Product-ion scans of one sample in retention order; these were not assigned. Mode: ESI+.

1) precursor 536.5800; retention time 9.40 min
193.166:6 282.315:7 284.286:7 323.183:7 492.545:7 495.261:9 495.298:6 520.581:9 533.382:5 536.578:100

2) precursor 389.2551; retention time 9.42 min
106.073:10 121.030:9 122.035:10 123.039:12 149.021:10 197.073:10 265.141:12 279.163:13 387.191:16 389.249:100

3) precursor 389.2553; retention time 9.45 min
122.097:13 149.022:24 191.067:15 218.924:13 271.144:13 278.149:13 281.095:13 331.221:14 387.233:20 389.250:100

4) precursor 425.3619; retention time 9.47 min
123.046:14 185.125:14 211.085:13 213.105:13 223.093:14 251.123:21 282.311:22 291.120:15 421.439:14 425.359:100

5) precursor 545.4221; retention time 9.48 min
119.089:36 123.038:34 181.080:69 208.109:39 215.170:41 235.127:47 271.265:52 272.265:100 477.234:34 543.432:94

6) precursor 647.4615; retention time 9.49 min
175.911:12 181.085:12 226.953:16 441.288:11 506.845:14 518.440:12 640.433:12 645.482:17 645.517:27 647.456:100

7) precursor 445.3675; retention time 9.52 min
123.043:54 123.118:100 133.105:61 135.041:55 165.057:60 179.105:55 315.196:64 387.161:63 387.214:76 443.347:92

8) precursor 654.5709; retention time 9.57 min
127.114:15 185.152:8 261.105:11 311.215:19 373.146:10 500.483:11 634.426:9 652.405:10 652.546:18 654.565:100

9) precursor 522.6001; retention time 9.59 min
171.149:9 191.106:13 250.143:28 279.141:12 296.144:8 408.272:12 464.513:8 519.308:11 520.406:10 522.595:100

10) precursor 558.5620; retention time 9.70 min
215.145:76 226.951:94 269.201:80 323.105:72 457.380:100 475.285:73 541.430:75 555.447:83 555.508:97 556.478:75

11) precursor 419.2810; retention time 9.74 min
109.108:31 122.057:100 146.092:28 152.068:30 293.134:32 300.210:30 417.219:31 417.228:38 417.293:29 417.369:64

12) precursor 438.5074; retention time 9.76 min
130.156:9 147.121:11 174.999:10 181.080:11 242.284:25 279.150:10 301.180:10 319.185:10 371.158:13 438.502:100

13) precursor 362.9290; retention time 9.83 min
158.965:27 207.130:13 221.141:14 277.148:12 303.183:18 360.976:12 361.167:13 361.201:20 361.227:73 361.268:100

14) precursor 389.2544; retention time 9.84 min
123.083:7 125.121:7 132.088:7 193.082:11 209.086:7 279.147:7 329.168:7 387.189:7 387.248:13 389.250:100

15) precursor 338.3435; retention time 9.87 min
115.094:29 116.994:30 134.998:35 150.130:29 209.081:34 219.136:30 264.163:31 277.142:36 336.285:34 338.341:100

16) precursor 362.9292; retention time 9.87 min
98.905:13 158.965:24 177.056:15 226.951:22 237.113:18 301.160:15 304.815:14 361.155:25 361.230:68 361.270:100

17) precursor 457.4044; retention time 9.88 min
145.105:31 267.125:26 291.155:25 294.944:25 356.741:29 373.306:29 454.522:34 455.314:34 455.530:26 457.399:100

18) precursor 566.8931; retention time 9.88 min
158.964:43 215.121:18 226.953:100 282.316:36 520.583:62 521.584:42 563.373:37 564.377:25 565.320:24 565.363:29

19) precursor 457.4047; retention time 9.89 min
123.044:23 136.091:26 205.128:22 339.178:24 389.245:23 403.146:25 455.267:31 455.341:23 455.379:23 457.401:100

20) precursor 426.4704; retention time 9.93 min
133.085:15 198.219:15 226.251:20 254.285:22 282.325:14 357.237:14 386.258:15 408.461:22 424.231:18 426.466:100

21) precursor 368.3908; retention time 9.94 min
109.097:32 125.097:31 129.093:34 144.139:42 149.125:32 197.110:32 282.311:73 316.351:62 325.141:36 368.389:100

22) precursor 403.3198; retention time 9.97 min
159.116:26 175.110:28 183.062:27 243.074:27 249.122:31 283.259:28 345.179:27 401.251:44 401.291:70 403.322:100

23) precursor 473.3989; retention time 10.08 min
153.093:57 259.167:43 294.988:43 333.162:44 373.305:55 403.295:56 416.296:41 471.309:60 471.368:61 473.402:100

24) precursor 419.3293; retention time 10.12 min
105.073:32 142.057:33 155.109:32 161.135:32 293.135:49 294.171:32 359.217:55 401.302:36 417.249:58 417.297:100

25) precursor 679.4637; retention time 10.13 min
127.110:34 216.919:33 226.956:34 362.926:47 494.556:31 549.305:33 607.398:35 676.547:34 677.434:50 679.460:100

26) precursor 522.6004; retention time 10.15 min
103.089:7 165.165:8 441.419:6 507.533:8 519.564:10 520.305:9 520.376:8 520.482:6 520.580:19 522.597:100

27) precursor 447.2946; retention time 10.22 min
109.102:6 249.119:7 252.783:6 267.197:6 385.277:8 387.229:6 389.304:7 445.281:20 445.355:19 447.293:100

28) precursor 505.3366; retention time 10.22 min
215.125:16 256.263:19 268.305:17 415.389:16 485.403:16 502.390:24 503.366:27 503.406:35 503.468:16 505.337:100

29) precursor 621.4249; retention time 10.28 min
158.963:15 216.922:16 226.952:15 393.264:15 520.578:20 618.510:18 618.521:21 619.403:19 619.500:15 621.417:100

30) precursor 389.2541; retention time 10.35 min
122.057:6 137.054:9 179.138:6 233.136:6 238.801:6 247.184:7 331.187:6 387.237:9 387.286:8 389.253:100

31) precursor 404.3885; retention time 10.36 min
151.071:70 223.055:66 235.134:75 247.100:63 273.177:100 291.152:75 327.064:63 345.174:70 346.219:59 347.170:63

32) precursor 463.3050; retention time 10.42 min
226.950:73 235.128:54 237.074:54 249.187:78 293.131:77 403.271:63 417.909:57 443.352:100 461.296:99 461.355:97

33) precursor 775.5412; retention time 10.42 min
179.067:19 226.952:39 362.927:20 381.202:20 494.562:86 495.566:67 772.654:25 773.572:35 773.626:21 775.532:100

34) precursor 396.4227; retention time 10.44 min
123.115:53 161.135:57 172.174:52 284.295:77 327.150:55 350.144:56 375.218:56 382.147:56 393.194:56 396.422:100

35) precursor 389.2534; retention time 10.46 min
177.088:6 221.852:7 282.161:6 321.190:7 331.191:8 333.204:10 373.229:8 387.198:7 387.228:10 389.250:100

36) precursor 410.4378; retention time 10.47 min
88.107:29 158.153:100 159.159:45 182.236:39 183.065:29 195.066:48 263.161:29 278.180:44 300.331:28 332.151:31

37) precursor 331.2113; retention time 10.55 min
112.050:13 123.117:18 136.133:15 224.131:13 225.041:12 229.102:13 243.119:14 316.176:12 329.181:22 331.207:100

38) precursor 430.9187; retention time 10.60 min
158.961:100 191.078:18 226.950:25 247.174:18 261.147:18 345.202:19 346.277:19 373.279:27 387.242:19 429.241:23

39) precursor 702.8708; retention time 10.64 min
226.953:46 294.937:20 362.928:100 430.913:69 494.568:47 531.452:19 586.520:18 699.563:35 699.628:20 700.567:28

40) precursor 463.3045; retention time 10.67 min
235.128:22 292.236:21 401.287:21 440.364:21 460.360:21 461.219:17 461.252:27 461.308:19 461.355:32 463.303:100

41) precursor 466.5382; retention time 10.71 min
109.102:5 171.004:5 207.096:7 293.165:5 333.276:5 365.191:6 393.272:5 463.302:19 464.297:11 466.532:100

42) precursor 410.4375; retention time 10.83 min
132.986:15 156.135:26 158.154:80 172.171:25 191.065:15 222.158:26 249.118:15 351.221:24 408.470:15 410.435:100

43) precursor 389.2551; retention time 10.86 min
95.087:5 123.048:6 149.024:5 193.123:5 278.196:5 331.168:6 333.280:5 386.026:5 387.235:13 389.251:100

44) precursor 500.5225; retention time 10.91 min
158.964:34 194.085:8 226.952:25 247.200:5 277.139:6 486.412:8 496.570:9 497.578:44 498.581:16 500.518:100

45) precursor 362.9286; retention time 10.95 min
158.963:68 193.081:20 226.952:16 233.112:16 277.141:15 303.155:16 303.194:21 305.207:16 361.228:47 361.269:100

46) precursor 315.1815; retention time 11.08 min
79.966:71 120.081:49 157.071:61 172.117:55 185.098:44 213.149:44 217.201:46 252.134:59 284.103:52 315.180:100

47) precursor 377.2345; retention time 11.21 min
115.075:28 123.049:28 219.137:28 233.158:28 251.137:33 279.154:29 293.180:29 317.173:45 375.138:29 375.240:100

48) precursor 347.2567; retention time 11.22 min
97.928:75 145.101:65 193.082:68 235.125:72 261.106:68 267.155:94 273.164:100 279.127:66 291.157:78 302.125:71

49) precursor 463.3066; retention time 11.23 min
135.111:31 153.058:30 198.172:34 335.142:36 393.201:35 402.310:32 403.237:36 461.278:100 461.313:58 461.356:100

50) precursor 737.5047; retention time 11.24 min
208.137:33 226.951:65 362.923:66 430.918:50 431.269:46 494.560:37 606.511:36 634.870:54 681.599:33 737.506:100

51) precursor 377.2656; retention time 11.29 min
233.102:37 238.116:33 251.085:31 279.170:33 289.178:43 318.212:31 319.153:44 375.239:100 375.292:39 377.265:43

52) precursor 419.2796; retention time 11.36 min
181.086:22 207.105:21 341.785:18 357.237:26 361.226:21 416.428:42 417.245:44 417.291:34 417.429:63 419.274:100

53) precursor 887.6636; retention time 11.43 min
226.949:35 410.434:25 411.440:24 495.569:29 522.598:66 523.600:33 883.694:26 884.744:25 885.604:30 887.652:100

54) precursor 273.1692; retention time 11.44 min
77.084:31 97.063:26 109.070:27 122.109:30 134.092:33 159.160:27 212.008:33 235.844:28 254.175:33 273.166:100

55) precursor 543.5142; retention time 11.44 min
177.116:8 200.955:8 226.952:10 527.445:12 541.383:12 541.409:14 541.430:14 541.489:25 541.599:8 543.509:100

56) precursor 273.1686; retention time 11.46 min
109.097:34 123.121:49 135.116:27 149.132:30 169.086:35 176.138:31 230.065:34 240.227:36 258.181:29 273.165:100

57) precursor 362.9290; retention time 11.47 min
158.965:75 223.092:19 226.951:21 253.105:14 305.208:20 317.240:16 347.182:14 361.176:25 361.228:64 361.271:100

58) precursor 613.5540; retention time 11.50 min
221.085:10 317.154:11 457.243:10 472.346:10 543.505:11 545.514:10 611.368:23 611.425:13 611.533:25 613.548:100

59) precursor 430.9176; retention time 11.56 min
158.966:100 159.000:29 226.952:55 243.145:38 248.136:37 265.135:31 283.289:33 293.171:32 331.224:30 345.276:29

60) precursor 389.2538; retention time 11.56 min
121.065:6 121.899:5 301.188:6 304.127:7 325.320:5 338.131:7 352.753:5 371.139:5 387.233:14 389.252:100

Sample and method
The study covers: Acropora, Porites
Mass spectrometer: maXis
Study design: Coral holobionts on remote reef islands were sampled along transects across the interface with competing algae or other corals. Samples A to E run from coral, through the interaction zone, into the competitor. The study tests how self versus non-self interactions change the coral metabolome.
Material: coral or algae tissue disc
Setting: Malden island
Extract: 70% methanol
Method: maXis qTOF positive mode
Transect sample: B
Dataset: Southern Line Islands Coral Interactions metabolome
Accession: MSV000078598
